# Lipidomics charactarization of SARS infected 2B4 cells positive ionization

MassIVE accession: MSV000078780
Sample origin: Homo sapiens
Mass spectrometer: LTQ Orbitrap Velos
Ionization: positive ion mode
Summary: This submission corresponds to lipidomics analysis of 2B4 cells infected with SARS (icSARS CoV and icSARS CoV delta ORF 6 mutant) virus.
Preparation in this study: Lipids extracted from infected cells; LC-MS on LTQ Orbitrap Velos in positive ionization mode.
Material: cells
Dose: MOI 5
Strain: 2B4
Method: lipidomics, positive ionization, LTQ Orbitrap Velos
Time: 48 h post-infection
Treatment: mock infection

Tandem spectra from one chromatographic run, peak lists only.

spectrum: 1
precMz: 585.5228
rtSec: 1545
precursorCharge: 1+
m_z: [567.4855, 529.3997, 353.3044, 299.2620, 298.1677, 297.1330, 287.2106, 281.2594, 271.2303, 269.2029, 241.1236, 225.1991, 213.1239, 203.1339, 185.1236, 171.0784, 157.0613, 131.0410]
i: [11, 8, 12, 17, 60, 76, 22, 25, 16, 100, 10, 10, 9, 30, 9, 9, 9, 8]

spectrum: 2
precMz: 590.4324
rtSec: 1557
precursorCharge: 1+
m_z: [573.4362, 572.4978, 534.3509, 515.4945, 476.3252, 420.3174, 339.3327, 333.2793, 319.2613, 314.3085, 313.2653, 305.3168, 303.1859, 266.2603, 265.2302, 263.2310, 253.2217, 251.2064]
i: [100, 16, 10, 8, 19, 7, 8, 6, 18, 26, 35, 6, 24, 6, 20, 12, 7, 20]

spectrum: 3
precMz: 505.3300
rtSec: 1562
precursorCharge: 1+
m_z: [505.3365, 469.2599, 449.2717, 443.2987, 433.2816, 405.2449, 393.2088, 392.2071, 387.2318, 349.1821, 348.1793, 347.1769, 331.1696, 293.1185, 292.1163, 291.1139, 270.2782, 242.1015]
i: [3, 100, 15, 9, 9, 10, 35, 18, 6, 29, 26, 6, 3, 4, 9, 4, 6, 3]

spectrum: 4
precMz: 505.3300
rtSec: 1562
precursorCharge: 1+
m_z: [469.2926, 461.3327, 449.9202, 449.2708, 448.3058, 447.3177, 405.2600, 404.2702, 393.2384, 392.2318]
i: [17, 2, 4, 100, 77, 10, 2, 2, 7, 6]

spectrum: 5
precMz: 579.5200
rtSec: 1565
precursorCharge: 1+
m_z: [562.4802, 561.4752, 523.4782, 505.5132, 504.4949, 337.2124, 323.2681, 322.2650, 321.2642, 270.2542, 267.2413, 266.2167, 265.2216, 248.2647, 247.2254, 241.1881, 240.2033, 239.1993]
i: [34, 8, 7, 9, 7, 6, 6, 15, 7, 100, 18, 45, 41, 10, 7, 5, 22, 23]

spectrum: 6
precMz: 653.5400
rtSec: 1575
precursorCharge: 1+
m_z: [597.4302, 371.2804, 368.2709, 367.2798, 343.2722, 342.2988, 341.2993, 339.2760, 267.2084, 213.1026, 201.1300, 199.0999, 185.0840, 183.0699, 171.0642, 169.0816, 159.0672, 145.0483]
i: [12, 13, 24, 16, 18, 100, 96, 12, 14, 12, 13, 12, 14, 11, 14, 14, 12, 12]

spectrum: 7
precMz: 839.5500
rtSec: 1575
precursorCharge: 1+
m_z: [822.6817, 821.6382, 820.5964, 804.6824, 803.6716, 654.6078, 653.6165, 626.5992, 621.4820, 579.5884, 578.5427, 577.5137, 566.5971, 565.6550, 504.3625, 503.1992, 183.9988]
i: [14, 29, 8, 6, 5, 100, 8, 5, 2, 6, 7, 2, 2, 2, 7, 4, 9]

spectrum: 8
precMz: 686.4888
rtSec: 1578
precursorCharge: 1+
m_z: [669.4839, 668.8450, 613.4205, 459.3002, 403.2203, 347.1336, 228.1554, 211.1186, 193.1136, 175.0839]
i: [49, 3, 6, 28, 18, 6, 100, 4, 7, 9]

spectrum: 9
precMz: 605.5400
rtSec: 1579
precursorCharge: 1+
m_z: [587.4742, 549.4680, 548.5192, 531.5342, 530.5372, 323.2809, 322.2527, 321.2520, 267.2135, 266.2084, 265.2249, 248.1873, 247.2011, 165.0982, 163.0890, 151.0775, 149.0582, 135.0532]
i: [5, 5, 6, 14, 22, 8, 24, 21, 23, 88, 100, 18, 21, 5, 5, 6, 9, 10]

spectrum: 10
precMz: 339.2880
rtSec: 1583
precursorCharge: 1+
m_z: [339.2911, 324.2037, 323.1999, 283.1683, 163.1480, 149.1324, 139.1116, 135.1167, 123.1168, 121.1012, 111.1168, 111.0804, 109.1011, 107.0855, 97.1012, 97.0649, 95.0855, 93.0699]
i: [100, 12, 12, 24, 10, 23, 9, 48, 16, 53, 17, 10, 43, 22, 51, 11, 67, 21]

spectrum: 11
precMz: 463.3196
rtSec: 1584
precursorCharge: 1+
m_z: [448.2889, 446.3599, 445.3687, 444.3904, 435.3844, 428.3920, 427.3908, 425.3065, 407.2488, 406.3446, 390.2602, 389.2688, 337.1096, 334.2550, 290.2030, 289.2455, 226.1790, 225.1892]
i: [42, 38, 100, 13, 16, 6, 12, 13, 83, 7, 15, 9, 18, 6, 21, 10, 6, 5]

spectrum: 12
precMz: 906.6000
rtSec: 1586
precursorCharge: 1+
m_z: [889.7319, 888.6241, 877.6183, 871.4820, 846.7709, 815.7286, 799.7775, 759.5245, 755.7669, 710.6594, 667.6633, 665.1315, 650.6277, 623.6217, 598.4200, 578.6735, 561.7957, 535.5518]
i: [71, 100, 35, 21, 23, 49, 30, 15, 70, 21, 13, 21, 43, 16, 25, 15, 18, 24]

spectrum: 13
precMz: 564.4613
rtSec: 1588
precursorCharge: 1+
m_z: [546.4819, 382.2651, 321.1894, 270.2675]
i: [51, 2, 22, 100]

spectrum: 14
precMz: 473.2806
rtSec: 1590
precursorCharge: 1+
m_z: [473.2806, 435.2806, 427.3175, 417.2180, 397.3072, 373.2699, 361.1558, 327.2290, 305.0932, 298.3100, 211.0517, 185.1534]
i: [3, 4, 19, 99, 2, 8, 100, 9, 35, 3, 12, 4]

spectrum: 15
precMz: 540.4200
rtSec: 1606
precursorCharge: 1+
m_z: [540.4200, 522.4089, 521.4391, 484.3620, 358.2214, 357.2455, 340.3209, 339.2354, 316.2847, 296.1934, 295.1900, 289.2929, 288.2892, 272.2863, 271.2821, 270.2787, 195.1378, 104.1069]
i: [100, 15, 25, 12, 7, 5, 7, 3, 4, 5, 4, 3, 14, 3, 21, 100, 8, 3]

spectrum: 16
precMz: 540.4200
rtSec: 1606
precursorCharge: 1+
m_z: [523.4505, 522.4376, 521.4844, 484.3464, 466.3401, 414.3358, 358.2185, 345.2429, 344.2836, 340.2928, 316.2865, 297.1583, 296.1507, 289.2435, 288.2432, 281.1341, 271.2466, 270.2485]
i: [19, 100, 58, 37, 4, 4, 8, 5, 7, 14, 9, 4, 6, 4, 18, 6, 25, 83]

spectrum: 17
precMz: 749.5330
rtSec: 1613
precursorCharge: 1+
m_z: [732.4834, 731.5398, 719.4548, 713.5645, 703.6187, 677.5763, 661.5252, 660.5287, 632.5390, 617.5728, 615.4391, 577.6605, 564.5740, 534.4014, 377.2842, 253.0842, 185.0443, 184.0290]
i: [6, 43, 35, 8, 4, 4, 14, 12, 8, 4, 4, 5, 23, 11, 7, 16, 5, 100]

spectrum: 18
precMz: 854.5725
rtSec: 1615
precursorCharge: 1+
m_z: [854.5634, 837.5986, 836.6252, 835.5947, 819.6416, 818.7015, 796.6727, 794.6242, 756.6686, 669.6946, 655.6305, 628.6316, 579.5497, 572.4711, 544.3527, 526.2894, 259.1038, 184.0215]
i: [9, 26, 78, 17, 9, 9, 5, 12, 5, 8, 39, 10, 5, 6, 100, 10, 26, 49]

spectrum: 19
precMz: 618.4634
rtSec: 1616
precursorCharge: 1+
m_z: [601.4371, 600.4564, 583.5118, 582.4659, 562.5435, 561.7156, 558.5209, 545.4686, 531.3210, 489.3871, 476.4643, 475.3694, 455.4827, 363.2201, 315.3311, 279.1823, 270.3090, 184.0309]
i: [46, 100, 10, 6, 8, 5, 6, 7, 33, 5, 7, 5, 4, 7, 5, 8, 5, 8]

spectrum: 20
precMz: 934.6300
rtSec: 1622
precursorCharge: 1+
m_z: [934.6308, 917.7155, 916.6959, 905.6816, 891.6729, 878.6988, 724.5801, 692.3743, 676.6720, 675.6459, 674.5424, 673.6644, 652.5802, 605.5721, 352.1561, 287.1863, 284.1197, 283.0728]
i: [23, 4, 28, 7, 3, 8, 3, 7, 4, 3, 100, 13, 6, 5, 3, 3, 3, 11]

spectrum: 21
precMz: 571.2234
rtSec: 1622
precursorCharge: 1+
m_z: [563.0161, 554.2465, 553.5807, 552.4412, 535.3054, 525.3470, 515.3311, 514.3522, 497.4255, 484.4562, 459.2365, 340.0353, 316.3811, 311.2935, 298.2793, 271.3248, 270.2267, 197.1230]
i: [11, 100, 52, 15, 5, 4, 36, 12, 3, 3, 5, 14, 3, 5, 5, 2, 6, 21]

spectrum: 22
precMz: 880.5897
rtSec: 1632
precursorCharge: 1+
m_z: [871.6810, 869.4074, 864.7215, 863.6808, 862.5901, 846.6138, 845.5504, 844.7495, 824.6810, 821.6132, 803.2476, 793.5853, 681.6045, 621.5585, 607.6668, 581.5966, 570.3798, 184.0041]
i: [9, 11, 8, 27, 100, 7, 15, 23, 9, 11, 7, 38, 10, 16, 12, 9, 78, 29]

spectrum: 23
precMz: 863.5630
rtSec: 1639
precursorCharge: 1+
m_z: [846.6169, 845.6426, 834.6435, 828.5552, 827.7083, 819.7151, 678.5705, 677.6096, 652.6488, 651.6407, 649.5892, 604.6525, 603.5609, 581.4349, 539.3060, 511.4626, 510.4083, 184.0911]
i: [9, 52, 8, 4, 6, 13, 100, 8, 32, 7, 5, 4, 24, 4, 5, 19, 15, 4]

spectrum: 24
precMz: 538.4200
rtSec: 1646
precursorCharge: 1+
m_z: [521.2794, 520.3784, 519.3273, 505.1440, 482.3280, 481.2033, 468.4519, 467.4164, 356.2271, 304.2456, 298.2696, 295.1465, 288.2671, 283.1569, 271.2308, 270.2439, 269.0543, 184.0385]
i: [28, 100, 15, 4, 4, 5, 4, 10, 4, 3, 7, 13, 30, 4, 4, 85, 5, 4]

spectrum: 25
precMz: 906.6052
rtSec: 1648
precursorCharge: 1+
m_z: [889.8323, 888.7023, 870.8660, 850.7150, 844.5172, 774.6006, 769.2701, 757.6826, 685.6595, 676.6199, 668.5416, 665.5096, 651.7188, 646.5613, 639.4738, 600.1624, 577.6658, 472.3527]
i: [35, 100, 29, 30, 36, 20, 17, 21, 18, 20, 18, 16, 27, 40, 28, 25, 28, 19]

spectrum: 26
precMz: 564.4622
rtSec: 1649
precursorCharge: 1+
m_z: [564.4635, 547.4445, 546.4638, 508.4582, 382.2208, 321.1853, 270.2447]
i: [94, 3, 71, 2, 3, 26, 100]

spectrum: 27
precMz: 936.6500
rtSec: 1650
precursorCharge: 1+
m_z: [901.6572, 863.6230, 845.5738, 807.4870, 806.4678, 789.5365, 751.4348, 750.4872, 749.5662, 733.4633, 732.4534, 695.3643, 694.3968, 677.3834, 676.5293, 639.3243, 638.3206, 528.3243]
i: [23, 8, 11, 24, 10, 15, 100, 57, 13, 34, 15, 32, 20, 5, 13, 6, 5, 6]

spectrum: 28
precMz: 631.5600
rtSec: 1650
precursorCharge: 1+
m_z: [574.5912, 556.5532, 347.2874, 346.2773, 345.2669, 342.3000, 341.3033, 328.2727, 290.2318, 289.2331, 272.2198, 271.2239, 268.2470, 267.2349, 189.1372, 163.1022, 161.0852, 145.0567]
i: [12, 23, 17, 100, 70, 19, 16, 11, 25, 24, 15, 17, 19, 21, 12, 19, 10, 10]

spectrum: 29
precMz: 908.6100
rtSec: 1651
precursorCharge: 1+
m_z: [908.6210, 891.7562, 890.6319, 879.6746, 873.5942, 872.7927, 864.5367, 723.5836, 712.4691, 650.6557, 649.5139, 648.5151, 647.6436, 630.6428, 628.6871, 626.6040, 341.2801, 282.9744]
i: [36, 19, 52, 34, 7, 6, 10, 13, 10, 43, 9, 100, 10, 8, 8, 8, 10, 28]

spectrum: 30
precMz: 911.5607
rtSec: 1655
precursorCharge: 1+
m_z: [669.6110, 651.5613, 650.5812, 629.5742, 627.2840, 282.9548]
i: [6, 100, 2, 22, 2, 46]

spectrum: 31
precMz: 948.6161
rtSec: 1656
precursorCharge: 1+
m_z: [931.6237, 930.7349, 913.6329, 875.5085, 857.6644, 819.4869, 801.6089, 763.4716, 749.5518, 731.5097, 693.3593, 688.5273, 675.4528, 637.3267, 629.6189, 583.4521, 545.4020, 527.3887]
i: [31, 24, 30, 30, 13, 100, 26, 19, 10, 28, 19, 7, 10, 17, 11, 8, 12, 21]

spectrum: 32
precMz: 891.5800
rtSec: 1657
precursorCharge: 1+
m_z: [874.6609, 873.7480, 866.1471, 862.7011, 859.7557, 855.8307, 706.6786, 649.6103, 631.6196, 630.5793, 629.5895, 611.3559, 607.3083, 606.4537, 539.3078, 507.3244, 505.2956, 346.3076]
i: [9, 26, 5, 5, 4, 3, 5, 4, 100, 32, 14, 5, 4, 5, 5, 4, 7, 3]

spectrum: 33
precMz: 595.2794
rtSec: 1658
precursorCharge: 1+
m_z: [578.1873, 576.4986, 539.3883, 321.9886, 239.1799, 184.0285]
i: [100, 3, 5, 28, 35, 4]

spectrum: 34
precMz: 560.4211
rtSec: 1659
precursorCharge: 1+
m_z: [543.4714, 542.4825, 530.6416, 525.5481, 524.5092, 522.5245, 518.4418, 516.5176, 514.4827, 504.3942, 501.4219, 500.5574, 458.2897, 417.3009, 291.2538, 279.3312, 257.2128, 251.2204]
i: [50, 100, 7, 7, 14, 10, 9, 8, 19, 90, 12, 10, 7, 13, 9, 6, 9, 9]

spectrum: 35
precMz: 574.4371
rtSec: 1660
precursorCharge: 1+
m_z: [504.3042, 453.2751, 334.2637, 319.1544, 297.8415, 244.9300, 209.1179, 196.0933, 181.0874, 149.1506, 102.1277]
i: [6, 7, 6, 27, 9, 5, 9, 6, 12, 6, 100]

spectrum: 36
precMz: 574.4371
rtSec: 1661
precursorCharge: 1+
m_z: [557.4086, 556.4208, 539.3943, 538.4171, 528.4433, 518.3570, 517.3564, 501.3852, 500.3767, 455.3598, 445.3179, 441.3802, 427.2874, 399.2573, 375.1153, 361.3022, 319.1102, 298.2599]
i: [25, 61, 12, 9, 8, 55, 7, 8, 18, 18, 14, 8, 16, 7, 48, 6, 100, 6]

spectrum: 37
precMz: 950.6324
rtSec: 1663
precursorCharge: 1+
m_z: [932.8378, 877.4990, 859.5928, 821.4277, 803.5495, 765.3855, 747.4164, 709.3344, 691.3818, 690.4987, 653.2327, 599.4778, 597.3177, 543.3809, 487.2446]
i: [4, 5, 5, 14, 10, 100, 20, 92, 10, 5, 37, 2, 7, 3, 2]

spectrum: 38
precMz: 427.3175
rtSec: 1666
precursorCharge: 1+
m_z: [410.2562, 409.3198, 408.4035, 397.3185, 381.3190, 371.2182, 370.2498, 345.2202, 327.2126]
i: [2, 27, 3, 15, 3, 14, 2, 5, 100]

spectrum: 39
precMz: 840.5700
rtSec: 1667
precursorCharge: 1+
m_z: [822.6116, 655.6063, 654.6331, 653.5948, 629.5738, 298.2863, 259.1227]
i: [9, 100, 15, 10, 3, 2, 2]

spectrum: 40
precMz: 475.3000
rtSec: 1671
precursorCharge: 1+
m_z: [455.2953, 419.2697, 419.2267, 418.2585, 412.1620, 363.1940, 363.1708, 362.1956, 361.1895, 308.7953, 307.1093, 306.1319, 299.7574, 251.0466, 188.9705, 102.8503]
i: [3, 19, 28, 8, 2, 82, 100, 48, 9, 2, 63, 6, 3, 10, 3, 2]

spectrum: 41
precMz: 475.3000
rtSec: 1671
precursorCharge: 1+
m_z: [419.2794, 418.3239, 363.2101]
i: [100, 11, 11]

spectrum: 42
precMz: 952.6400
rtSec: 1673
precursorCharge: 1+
m_z: [934.6909, 861.6723, 823.4797, 805.4974, 767.4485, 766.4318, 765.3152, 749.4672, 748.4544, 711.3954, 710.4226, 709.4213, 693.4156, 692.4847, 655.2874, 654.4202, 653.3065, 598.3155]
i: [8, 9, 13, 8, 100, 53, 7, 27, 11, 87, 62, 16, 10, 20, 25, 23, 8, 7]

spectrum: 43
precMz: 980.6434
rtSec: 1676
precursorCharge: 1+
m_z: [972.8985, 963.8169, 962.7722, 945.5787, 932.8209, 931.7253, 915.6638, 897.6397, 875.7302, 859.6357, 851.5542, 841.5932, 803.4389, 785.5817, 747.4372, 639.6436, 583.4677, 259.2876]
i: [7, 9, 10, 7, 7, 10, 10, 98, 9, 24, 8, 100, 34, 30, 11, 11, 5, 14]

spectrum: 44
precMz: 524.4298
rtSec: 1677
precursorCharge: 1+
m_z: [507.4097, 506.4408, 505.5617, 486.4598, 485.4406, 281.1588, 271.2929, 270.2696, 184.0403]
i: [6, 24, 3, 2, 3, 2, 3, 100, 2]

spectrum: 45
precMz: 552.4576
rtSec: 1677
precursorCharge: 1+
m_z: [552.4618, 534.4514, 342.2271, 324.2168, 316.3206, 298.3102, 281.1743, 270.2788, 225.1117, 195.1377, 184.0732, 177.1122, 167.1066, 133.0857, 109.1011, 104.1070, 95.0855]
i: [100, 12, 7, 2, 1, 21, 2, 1, 1, 4, 1, 1, 1, 3, 1, 1, 1]

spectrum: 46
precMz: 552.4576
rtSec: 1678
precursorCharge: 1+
m_z: [536.0911, 535.4631, 534.4863, 496.2911, 342.2099, 316.3173, 298.2912, 281.1399, 270.2407]
i: [5, 100, 48, 3, 7, 2, 44, 3, 4]

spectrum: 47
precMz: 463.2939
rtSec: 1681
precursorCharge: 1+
m_z: [446.2342, 445.2887, 433.2884, 427.3390, 407.2751, 381.2330, 363.1976, 351.1915, 295.2129, 197.0553]
i: [3, 20, 14, 76, 16, 2, 100, 3, 2, 2]

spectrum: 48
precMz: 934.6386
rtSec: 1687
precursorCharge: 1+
m_z: [916.7350, 899.6160, 861.6408, 843.5840, 805.5165, 804.6663, 787.5894, 749.4621, 748.5205, 731.4464, 693.4223, 675.4313, 674.6431, 639.4204, 637.2795, 583.3834, 527.3408]
i: [3, 13, 6, 8, 20, 4, 13, 100, 5, 27, 35, 5, 3, 3, 9, 3, 11]

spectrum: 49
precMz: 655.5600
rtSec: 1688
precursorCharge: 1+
m_z: [638.3671, 637.5159, 599.3638, 581.5316, 371.3072, 370.2952, 369.3132, 342.3050, 341.3183, 315.2613, 297.2357, 267.2354, 215.1477, 203.1461, 201.1351, 185.0797, 171.0862, 145.0553]
i: [29, 33, 55, 21, 100, 19, 20, 25, 94, 24, 27, 26, 23, 30, 19, 19, 18, 17]

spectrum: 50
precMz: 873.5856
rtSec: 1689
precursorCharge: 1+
m_z: [779.7150, 670.4290, 613.5531, 591.5377, 464.4129, 450.7135, 446.2855, 283.0183, 269.2289, 259.1680, 235.2879, 223.8540, 185.0771, 184.0732]
i: [5, 4, 6, 7, 4, 4, 4, 60, 7, 5, 5, 4, 10, 100]

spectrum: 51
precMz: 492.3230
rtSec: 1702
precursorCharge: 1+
m_z: [475.3481, 474.4338, 473.4735, 448.4467, 436.3066, 435.2666, 419.2459, 386.3605, 385.3573, 342.3913, 341.4072, 288.3180, 286.2608, 270.2644, 240.1064, 239.1174, 210.1740, 133.0971]
i: [100, 41, 9, 5, 44, 9, 5, 7, 8, 8, 9, 5, 17, 6, 6, 22, 7, 9]

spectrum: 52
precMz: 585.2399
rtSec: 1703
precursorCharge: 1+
m_z: [568.1296, 566.5375, 529.3209, 528.4053, 339.9797, 325.2553, 298.2860, 297.1253, 270.2360, 211.1325]
i: [100, 4, 6, 2, 17, 3, 4, 4, 4, 25]

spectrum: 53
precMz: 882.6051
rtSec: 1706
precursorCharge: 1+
m_z: [865.6022, 864.4960, 846.7726, 836.6351, 822.7500, 795.5988, 784.7951, 697.6770, 683.6429, 679.5630, 653.6738, 627.6346, 622.5878, 621.5018, 572.3972, 544.4250, 283.0433, 184.0764]
i: [33, 100, 10, 12, 8, 48, 8, 8, 9, 7, 10, 68, 56, 14, 8, 50, 13, 24]

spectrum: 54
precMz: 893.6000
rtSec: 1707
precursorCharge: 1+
m_z: [876.5850, 875.5690, 858.6302, 820.5445, 819.6842, 802.5670, 764.4736, 763.5746, 746.4891, 708.3853, 707.3825, 690.4362, 652.3405, 651.3400, 558.3058, 557.3149, 502.2332, 501.2134]
i: [12, 19, 22, 53, 12, 33, 100, 35, 61, 93, 31, 36, 27, 18, 24, 21, 25, 24]

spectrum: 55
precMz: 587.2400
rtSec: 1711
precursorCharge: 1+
m_z: [570.1470, 568.6895, 531.3581, 341.9822, 340.9936, 340.0285, 213.2494, 212.1581, 211.1607]
i: [100, 3, 3, 11, 3, 4, 4, 5, 18]

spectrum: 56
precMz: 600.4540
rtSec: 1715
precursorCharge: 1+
m_z: [583.4837, 582.4700, 581.6634, 545.3646, 544.3739, 543.3378, 499.3878, 488.4146, 487.4045, 453.3698, 343.3951, 314.2513, 313.2354, 271.3243, 270.1871, 269.2553, 263.1913, 203.1384]
i: [25, 31, 7, 3, 100, 32, 3, 7, 3, 3, 3, 58, 98, 3, 7, 7, 4, 3]

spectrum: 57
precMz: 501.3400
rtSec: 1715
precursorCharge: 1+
m_z: [472.3805, 471.3788, 465.2925, 463.2947, 445.2773, 444.2738, 443.2678, 427.2376, 401.1795, 389.2144, 388.2113, 387.2091, 371.1766, 333.1514, 332.1495, 255.1121, 199.0519, 191.1429]
i: [3, 3, 11, 11, 100, 30, 3, 6, 15, 45, 26, 6, 4, 7, 7, 3, 4, 33]

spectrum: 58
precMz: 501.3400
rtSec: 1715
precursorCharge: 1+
m_z: [445.9471, 445.2594, 444.3083, 443.3609]
i: [4, 84, 100, 14]

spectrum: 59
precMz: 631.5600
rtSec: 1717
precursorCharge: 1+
m_z: [614.4493, 613.5662, 557.5367, 349.2943, 347.2517, 346.2672, 345.2591, 343.2878, 342.2861, 341.3011, 293.2563, 290.2151, 289.2824, 272.2036, 271.2068, 268.2554, 267.2253, 265.1946]
i: [4, 6, 5, 4, 3, 11, 7, 31, 100, 74, 10, 3, 3, 8, 8, 2, 3, 6]

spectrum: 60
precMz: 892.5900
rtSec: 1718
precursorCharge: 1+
m_z: [875.7149, 874.6251, 863.6218, 857.6529, 819.4863, 801.5340, 763.3892, 745.5106, 707.3973, 689.4470, 651.2609, 637.4017, 633.4272, 595.2352, 557.2943, 539.3103, 501.2098, 483.3010]
i: [9, 26, 7, 17, 50, 31, 100, 51, 97, 32, 38, 5, 7, 5, 34, 15, 34, 12]
